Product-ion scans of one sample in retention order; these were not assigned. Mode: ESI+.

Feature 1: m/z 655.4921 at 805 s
653.3929:999 655.4922:874 317.2136:73 383.3375:73

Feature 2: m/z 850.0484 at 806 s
184.0734:999 808.0059:224 834.5989:140 125.0006:63 835.6100:63 185.0761:60 86.0962:53

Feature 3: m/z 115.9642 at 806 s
115.9646:999 92.9487:267

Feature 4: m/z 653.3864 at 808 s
653.3881:999 339.2847:45 277.2267:41 119.0792:36 181.0813:32 650.3459:32 651.2856:32 161.0889:31 369.3548:31 651.4518:29 135.1190:28 284.1345:28 123.1249:27 167.1127:27 340.2921:26 622.4769:26 144.0972:26 209.0878:26 203.9383:25 651.3730:25 163.1129:24 302.3140:24 403.2035:24 608.4115:24 115.1109:23 135.1637:23 321.2643:23 461.3011:23 651.6564:23 214.0827:23 623.3186:23 139.1143:22 184.1087:22 279.1095:22 279.1571:22 318.2084:22

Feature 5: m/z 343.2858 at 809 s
184.0725:999 264.2704:910 236.2346:277 265.2743:168 124.9970:107 101.0590:105 256.2566:94 86.0947:87 301.2330:69 115.0734:68 185.0824:59 341.2583:58 341.2085:55 193.9726:54 203.1528:53 298.7982:53 115.9624:51 117.9748:50 256.2896:49 319.7240:49 95.0860:45 262.8802:45 279.9122:45 284.2889:44 153.0903:42 283.1154:42 209.0771:41 266.2774:41 343.2898:41

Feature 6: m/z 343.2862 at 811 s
184.0734:999 264.2689:479 124.9979:152 95.0840:116 236.2374:90 341.1512:82 186.0779:73 265.2747:72 209.0769:55 123.1151:54 85.1028:52 281.9157:52 256.2639:48 322.9021:48 104.1059:47 126.0021:46 283.2303:46 211.0939:40 302.1488:40 326.2615:40

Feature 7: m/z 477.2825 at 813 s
477.2830:999 475.3350:56 419.2337:55 475.3978:52 307.1064:41 155.1056:37 111.1116:36 160.0831:36 139.0765:35 421.3261:34 474.3567:34 103.0343:32 217.0593:32 313.1336:32 278.9480:31 140.8992:30 97.1001:29 137.0975:29 181.0832:29 255.1220:29 307.1721:28 120.1025:28 133.0825:28 157.1249:27 343.1719:27 346.1743:27 245.0270:25 269.1689:25 312.1734:25 462.4591:25 475.2717:25 137.0585:24 146.0696:24 419.2867:24 303.8013:23 305.0560:21

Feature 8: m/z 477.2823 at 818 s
477.2820:999 475.3875:76 475.3150:61 176.1157:56 249.2580:53 113.0583:50 414.9826:50 221.1667:47 309.3330:47 137.1318:42 446.1971:42 95.0858:41 255.1222:41 167.0715:40 474.2979:39 475.2345:38 138.0561:37 221.1126:37 253.1083:37 363.1617:37 405.2877:35 83.0834:34 179.0674:34 246.9827:34 179.1097:33 313.1140:33 373.2350:33 199.0548:32 224.0890:32 282.2807:32 332.1642:32 407.1942:32 454.2822:32 267.1188:31 364.1717:31 156.9610:29

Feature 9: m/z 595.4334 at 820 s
310.3100:999 595.4348:479 593.5989:439 309.3286:210 227.0887:204 311.3167:118 327.3435:104 299.0579:62 104.1085:60 312.3155:59 328.3409:56 209.0863:54 593.4209:40

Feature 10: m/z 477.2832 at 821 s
477.2830:999 251.0471:92 184.0780:84 475.4039:60 165.1220:56 475.2239:56 115.9624:54 101.0574:53 173.0231:53 291.1196:51 417.3149:51 192.1008:50 207.0964:49 213.0167:49 257.1320:48 137.0940:44 193.9926:44 473.6553:44 221.0450:43 462.3395:43 401.1805:41 475.3380:41 98.0682:40 159.1142:40 96.9185:39 133.0887:39 222.9275:39 269.1033:39 297.2738:38 422.4200:38 459.3775:38 164.0800:36 181.0116:36 203.1795:36 432.3527:36 209.9205:35

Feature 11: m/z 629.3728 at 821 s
629.3713:999 627.3040:87 171.1021:85 626.4606:77 95.0848:66 489.2448:65 423.9538:63 319.2252:61 316.1690:58 514.2427:58 118.0939:57 328.6803:57 608.0417:52 176.9967:50 279.2291:50 153.0730:49 175.1186:47 226.9968:47 255.1560:47 627.5483:47 193.0561:45 225.0517:45 165.0600:44 177.1308:44 328.3379:44 113.0514:42 237.1043:42 260.1463:42 309.3303:42 201.1645:41 229.0334:41 252.1325:41 277.2174:41 315.2140:41 369.1530:41 627.1988:41

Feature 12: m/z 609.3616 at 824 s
609.3613:999 310.3120:169 282.2812:124 565.5717:123 606.6276:58 566.5693:54 266.2842:53 607.3693:41 309.3138:35 123.0417:34 283.2682:33 85.1020:32 607.4868:31 311.3035:30 245.1540:30 309.3317:29 369.3525:29 269.1437:28 291.9566:24 108.0863:24 607.6085:24 233.0446:23 505.4311:23 128.9835:23 327.3350:23 299.3058:22 118.0812:22 193.0897:22 179.0702:21 95.0846:20 241.1884:20 308.2637:20 360.1726:20 537.2738:19 606.3674:19 162.9927:19

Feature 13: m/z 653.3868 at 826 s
653.3854:999 264.2685:35 184.0761:33 227.0877:32 650.4283:32 637.1813:29 81.0347:29 651.3242:29 608.4017:27 409.1297:26 124.0400:25 632.6335:25 182.0828:25 237.0938:25 266.1557:25 403.1914:25 608.4628:25 113.0588:24 370.7390:24 109.0670:24 329.1944:24 291.1611:23 311.3191:22 363.3089:22 155.1122:21 199.0018:21 581.2893:21 529.3983:20 650.5947:20 140.0802:20 165.0846:20 170.0554:20 183.0652:20 243.0829:20 369.3550:20 421.2725:19

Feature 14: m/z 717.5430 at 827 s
184.0730:999 717.5461:598 335.2199:300 185.0775:111 715.5175:102 715.5718:94 125.0035:93 495.2777:78 147.1172:73 385.3412:68 436.0524:68 128.0750:64 282.2861:62 333.2031:62 383.3304:62 326.7614:61 370.3446:61 575.4899:61 715.3478:61 228.1649:56 420.9341:56 159.1117:54 335.1819:54 714.6185:54 163.0248:52 191.0641:51 113.0558:50 474.3179:50 625.4828:50 161.1331:48 239.2417:48 369.3603:48 551.3452:46 123.0405:45 241.1403:45 351.2195:45

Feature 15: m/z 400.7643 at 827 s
184.0724:999 371.2508:302 390.2526:251 294.1536:232 293.1499:215 389.2589:213 255.1224:208 372.7435:179 253.1312:168 181.0888:157 295.1496:155 382.2508:155 153.9916:132 381.2480:128 384.3919:119 398.2251:108 165.0576:104 250.0762:100 304.1642:98 399.2214:96 366.1178:89 257.1353:87 380.2527:87 380.7613:87 283.0611:85 393.0551:85 280.1245:81 398.3814:81 258.0063:79 265.2774:79 278.0833:79 375.7080:77 393.7606:77 191.1361:74 339.1702:74 339.1930:74

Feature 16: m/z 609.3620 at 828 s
609.3607:999 266.2843:61 607.6149:46 310.3149:43 282.2788:39 565.5529:36 566.5833:32 369.3550:27 606.6266:25 324.2923:18 607.4701:18 351.1904:18 607.4216:18 372.1041:18 284.2922:16 353.2733:16 298.1082:16 607.5726:16 520.6349:16 384.3305:15 239.1778:14 241.1080:14 567.0907:14 313.3007:13 311.2991:13 537.2739:13 607.3060:13 137.0595:12 141.0854:12 571.4205:12 518.2871:12 288.1136:12 401.1599:12 565.2990:12 607.3433:12 127.0381:11

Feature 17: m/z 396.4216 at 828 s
396.4229:999 184.0721:177 340.3586:173 310.1734:91 190.9021:89 284.2972:87 170.9967:86 123.0414:84 337.1588:73 219.0249:70 225.0429:68 135.1151:65 231.0871:65 201.2073:64 170.0171:62 281.1327:60 191.9971:59 323.1460:59 353.1328:59 240.0856:56 284.3293:56 312.6975:56 103.0691:54 137.0533:54 99.0824:51 154.9367:51 258.0667:51 219.1705:49 338.3537:49 296.2944:48 130.1560:46 179.0710:46 193.0835:46 302.9955:46 241.1338:45 267.1220:45

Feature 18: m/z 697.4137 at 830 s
184.0733:999 697.4115:226 124.9996:132

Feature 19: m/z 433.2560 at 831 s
433.2585:999 221.0812:82 165.0972:80 202.1357:69 431.2817:67 148.1239:66 149.0950:66 164.0800:66 195.9937:65 418.3475:62 180.9792:60 224.0941:60 403.7878:60 240.1105:57 152.1175:56 431.3683:56 105.0312:55 125.0014:55 390.1788:55 91.0547:52 140.1554:52 215.0400:52 216.0441:52 81.0755:49 416.3669:49 111.0755:47 153.0742:47 283.1467:47 295.2745:47 337.2827:47 123.1208:46 184.0830:46 335.1820:46 395.2919:46 157.0141:44 109.0940:43

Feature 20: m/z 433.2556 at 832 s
433.2606:999 165.0896:156 176.0775:71 363.1671:68 123.0499:64 431.3833:64 210.9292:58 283.1461:58 430.3753:58 199.0934:57 303.1581:57 257.1151:56 225.1096:50 374.2263:50 403.0191:50 244.1269:49 83.0873:46 236.1041:46 203.0202:44 163.0098:43 172.9166:43 197.0779:43 184.9338:42 205.0519:42 279.7830:42 190.9992:40 203.1826:40 265.1407:40 148.0385:39 159.0835:39 431.3201:39 171.1108:38 191.1133:38 335.1592:38 349.1694:36 86.0988:35

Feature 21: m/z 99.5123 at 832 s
97.0090:999 88.0034:443 89.0036:348 98.0087:299 79.0003:181 87.9784:107 84.9934:78 75.9271:72 93.0027:72

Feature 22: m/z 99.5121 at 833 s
97.0098:999 88.0039:984 89.0013:672 98.0091:416 93.0035:144 81.0593:82

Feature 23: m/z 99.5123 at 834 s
97.0090:999 88.0034:752 78.9992:349 76.9334:70

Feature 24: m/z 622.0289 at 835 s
622.0269:999 619.4075:226 255.1236:215 80.9472:200 334.0774:197 333.0619:162 540.0002:136 558.0188:135 266.2855:131 353.9589:130 521.2277:118 123.0406:112 455.1982:112 228.9122:110 290.9224:102 477.9873:100 523.2487:100 98.0698:95 291.1576:93 511.2473:93 335.0678:92 541.0151:92 524.2322:80 277.0442:79 475.9964:77 368.8515:75 393.9891:75 579.2797:75 237.1056:74 620.4070:74 385.2018:71 522.2292:71 353.1469:69 95.0852:67 210.0859:66 251.9487:64

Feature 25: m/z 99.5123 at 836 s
97.0099:999 88.0056:498 98.0072:239 93.0005:118 89.0048:98 79.9950:89 80.9297:55

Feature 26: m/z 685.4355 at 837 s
685.4362:999 184.0714:103 369.3510:43 683.3390:38 301.2133:38 147.1175:34 682.4916:33 370.3542:29 623.4250:29 137.1341:27 524.3928:26 682.3954:26 456.1857:23 165.0558:22 205.1973:22 215.0218:22 683.5227:21 121.1046:20 333.1772:20 347.1313:20 175.1473:20 181.0805:20 137.0547:19 678.7114:19 223.0594:19 438.3478:19 455.1782:19 293.7877:18 294.1302:18 81.0276:18 108.0880:18 189.1627:18 211.9663:18 667.3545:18 285.0072:17 429.0773:17

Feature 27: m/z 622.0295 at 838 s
622.0303:999 619.4014:103 620.4052:103 540.0042:77 352.9428:70 619.3229:67 413.9836:62 225.9279:60 309.9546:60 253.1059:58 80.9474:54 248.9190:51 265.9467:51 290.9282:51 321.0292:49 562.8390:49 587.4024:48 191.0023:47 234.2329:47 618.4429:46 104.1067:45 349.9645:45 173.1045:42 225.9936:41 329.9562:41 475.9880:41 477.9837:41 95.0853:40 311.1503:40 468.8811:40 374.0345:38 221.1229:37 225.1119:37 562.3112:37 456.2095:36 245.9419:34

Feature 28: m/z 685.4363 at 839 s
685.4359:999 184.0732:91 369.3530:68 370.3532:41 381.1367:24 441.2202:19 683.6168:18 683.3679:17 99.0434:16 682.3323:16 124.9981:16 147.1159:15 161.1352:15 683.4277:15 682.4275:15 249.1066:14 371.2968:13 683.5220:13 644.9815:13 383.1348:12 271.0967:12 225.0466:12 437.2984:12 323.1420:12 325.2984:12 465.2506:12 217.1939:11 235.0109:11 623.3774:11 425.2197:11 683.3102:11 229.1954:11 270.7921:11 287.2708:11 429.1740:11 197.0764:10

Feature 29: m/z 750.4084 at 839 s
709.3803:999 184.0741:685 711.3797:533 710.3856:441 712.3793:237 693.3503:182 331.1452:120 695.3391:90 369.3500:74 694.3522:74 696.3503:71 487.1775:70 185.0751:66 747.5908:64 713.3974:63 219.0947:60 87.0556:56 471.1513:52 489.1672:48 317.0363:48 299.0243:43 124.9996:42

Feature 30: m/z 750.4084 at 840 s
709.3783:999 184.0732:404 711.3791:402 710.3837:364 712.3732:164 693.3493:154 694.3488:92 471.1512:79 713.3857:64 86.0959:63 746.5740:55 185.0806:40

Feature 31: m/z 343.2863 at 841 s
184.0746:999 264.2696:488 86.0953:318 341.2679:149 236.2412:138 137.8602:133 277.9095:128 278.9040:126 341.2217:126 116.8694:105 125.0206:105 87.9736:89 133.1006:86 184.2069:82 343.2843:79 341.1472:77 124.1197:75 209.0673:75 243.8817:75 181.1017:72 256.2719:68 299.2782:68 231.9048:65 125.0011:63 160.9861:58 169.0900:58 279.9025:56 304.1041:56 269.1330:54 79.0533:51 261.8915:51 282.3082:51 215.8919:49 183.0712:42 341.1781:42

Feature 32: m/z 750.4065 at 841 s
709.3804:999 711.3771:653 710.3812:420 184.0740:368 693.3488:151 712.3808:145 695.3576:81 219.0929:71 747.5728:66 315.0541:59 331.1408:52 696.3481:49 173.1333:45 746.5776:41 694.3439:41

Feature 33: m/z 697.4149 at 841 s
184.0732:999 697.4120:321 383.3307:289 124.9996:102 384.3338:94

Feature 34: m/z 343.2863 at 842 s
184.0739:999 264.2672:194 86.0947:166 236.2362:123 232.0567:105 124.9971:102 262.8848:90 137.0568:87 251.0972:71 224.1898:66 252.9070:65 341.2709:65 130.0855:63 83.0881:61 119.0871:61 125.0598:61 228.8934:60 341.3574:58 97.0637:55 80.0226:53 81.0711:52 179.1066:52 218.8943:52 234.8965:52 241.1330:52 285.0635:52 341.1476:48 225.1042:47 202.1530:45 95.0833:44 250.8934:44 197.0761:42 213.8944:42 263.8970:42 325.2512:42 183.1065:40

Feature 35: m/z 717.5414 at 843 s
717.5441:999 184.0759:491 335.2198:216 575.5126:161 383.3283:65 369.3455:63 495.2601:50 282.2759:43 405.3076:40 663.4399:38 576.5008:37 715.5750:36 551.3267:30 714.5491:30 158.0979:27 454.2944:27 368.3589:26 225.0670:25 714.4446:25 547.2655:24 97.1000:23 185.0789:23 715.3354:23 715.6326:23 87.0419:23 327.0832:23 385.1875:23 670.5575:23 336.2260:22 169.8291:21 315.1965:21 363.3312:20 556.3163:20

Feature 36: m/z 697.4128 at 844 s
184.0737:999 697.4127:369 383.3310:292 125.0009:150 384.3347:103

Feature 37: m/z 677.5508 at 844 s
383.3317:999 384.3342:292 184.0746:186 663.4549:55 385.3385:52 183.1130:47 365.3219:47 269.1384:46 617.4393:40

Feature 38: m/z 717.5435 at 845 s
717.5413:999 184.0738:522 335.2213:345 575.5001:281 185.0764:114 383.3269:95 715.5193:74 576.5013:61 95.0863:57 715.3596:50 123.1161:50 369.3580:47 336.2182:47 495.2624:45 439.1977:41 713.5829:40 630.7007:38 124.9994:38 590.4230:37 135.1236:35 531.2356:35 279.1615:34 327.0785:34 367.3355:34 368.3444:33 367.1589:33 405.3097:33 147.1118:31 306.2804:31 126.0079:30 714.3617:30 249.1528:30 384.3314:30 282.2780:29 295.1497:29 306.8229:29

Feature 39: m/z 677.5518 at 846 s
383.3323:999 384.3344:194 184.0726:193 385.3427:76 369.3542:70 366.3250:60 247.2402:57 370.3608:57 177.1284:44 519.3093:44 137.0973:40 329.1523:40 675.6629:40

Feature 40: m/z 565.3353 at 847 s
565.3342:999 282.2793:233 310.3080:135 299.3080:74 309.3235:74 327.3448:37 221.1102:37 281.3019:37 520.3273:30 311.3120:30 328.3355:29 283.2888:27 184.0799:23 114.0605:21 302.9901:21 265.0785:21 125.0187:20 239.0352:20 262.2274:20 309.2784:20 197.0823:20 315.1412:18 492.3182:18 214.8882:18 243.0773:18 327.9045:17 409.1881:17 523.2750:17 205.8518:17 312.1841:17 323.1882:17 561.8847:17 95.0845:16 310.2589:16 312.3233:16 337.1973:16

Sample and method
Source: Homo sapiens
MS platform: maXis 4G
Preparation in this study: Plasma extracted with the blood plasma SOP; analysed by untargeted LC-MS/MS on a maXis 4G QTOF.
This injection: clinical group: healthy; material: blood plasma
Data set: Nobel twin study blood plasma
Keywords: blood, serum, twins, NAFLD, Cirrhosis
